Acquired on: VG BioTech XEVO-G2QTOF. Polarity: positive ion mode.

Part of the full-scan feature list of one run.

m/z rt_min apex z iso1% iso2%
282.911 8.09 3.2e2 - - -
102.129 8.10 3.4e2 - - -
91.505 8.10 4.9e2 - - -
98.513 8.10 3.7e2 - - -
284.913 8.11 3.8e2 - - -
169.976 8.12 4.1e2 - - -
110.523 8.12 4.0e2 - - -
156.992 8.12 3.8e2 - - -
286.313 8.13 4.3e2 - - -
241.885 8.13 3.2e2 - - -
99.513 8.13 3.4e2 - - -
199.989 8.14 3.4e2 - - -
113.964 8.14 4.1e2 - - -
174.958 8.14 3.9e2 - - -
98.513 8.14 3.8e2 - - -
140.998 8.14 4.9e2 - - -
112.520 8.15 6.2e2 - - -
169.978 8.15 5.3e2 - - -
241.889 8.15 3.3e2 - - -
286.311 8.16 4.3e2 - - -
99.513 8.16 3.1e2 - - -
223.986 8.16 3.4e2 - - -
158.003 8.17 4.7e2 - - -
91.508 8.17 4.1e2 - - -
131.534 8.17 3.8e2 - - -
171.151 8.18 3.5e2 - - -
286.308 8.19 3.7e2 - - -
171.995 8.19 3.6e2 - - -
91.504 8.19 5.2e2 - - -
171.993 8.19 4.5e2 - - -
186.984 8.19 4.8e2 - - -
241.886 8.19 4.0e2 - - -
141.984 8.20 5.2e2 - - -
110.523 8.20 3.9e2 - - -
186.981 8.20 3.6e2 - - -
143.958 8.20 3.7e2 - - -
113.965 8.20 4.7e2 - - -
102.129 8.21 3.8e2 - - -
143.961 8.21 3.1e2 - - -
241.882 8.21 5.0e2 - - -
223.991 8.21 3.4e2 - - -
182.963 8.23 4.3e2 - - -
154.989 8.23 3.2e2 - - -
110.525 8.24 4.1e2 - - -
140.999 8.24 3.3e2 - - -
98.512 8.24 3.4e2 - - -
201.977 8.24 3.1e2 - - -
241.887 8.24 4.3e2 - - -
131.533 8.25 4.6e2 - - -
112.519 8.25 5.6e2 - - -
156.990 8.25 4.4e2 - - -
284.908 8.26 3.3e2 - - -
91.504 8.26 5.5e2 - - -
171.149 8.27 4.4e2 - - -
89.503 8.27 3.5e2 - - -
113.963 8.27 3.2e2 - - -
91.507 8.27 4.4e2 - - -
131.536 8.28 3.9e2 - - -
171.994 8.28 4.7e2 - - -
114.020 8.28 3.7e2 - - -
140.993 8.28 3.3e2 - - -
112.517 8.29 5.5e2 - - -
141.984 8.29 5.1e2 - - -
110.522 8.29 3.5e2 - - -
89.501 8.30 3.9e2 - - -
201.978 8.30 3.5e2 - - -
165.987 8.30 3.1e2 - - -
284.912 8.31 3.6e2 - - -
199.988 8.31 3.6e2 - - -
158.004 8.34 4.7e2 - - -
241.886 8.34 3.8e2 - - -
98.513 8.34 3.1e2 - - -
112.520 8.34 6.9e2 - - -
137.988 8.35 3.1e2 - - -
91.506 8.35 4.6e2 - - -
143.960 8.35 3.1e2 - - -
223.990 8.35 3.5e2 - - -
102.126 8.36 3.2e2 - - -
154.992 8.36 4.4e2 - - -
99.514 8.36 3.8e2 - - -
284.915 8.36 3.3e2 - - -
201.977 8.37 3.5e2 - - -
186.982 8.37 5.0e2 - - -
112.519 8.38 4.9e2 - - -
102.129 8.38 4.3e2 - - -
209.189 8.38 3.3e2 - - -
284.911 8.39 3.3e2 - - -
91.507 8.40 3.6e2 - - -
158.003 8.40 3.1e2 - - -
169.980 8.40 3.7e2 - - -
109.523 8.40 3.5e2 - - -
114.017 8.41 3.8e2 - - -
186.984 8.41 4.3e2 - - -
99.513 8.41 3.9e2 - - -
102.128 8.41 3.2e2 - - -
182.961 8.41 3.2e2 - - -
129.128 8.41 5.9e2 - - -
110.524 8.41 3.4e2 - - -
171.150 8.42 4.3e2 - - -
284.912 8.42 3.7e2 - - -
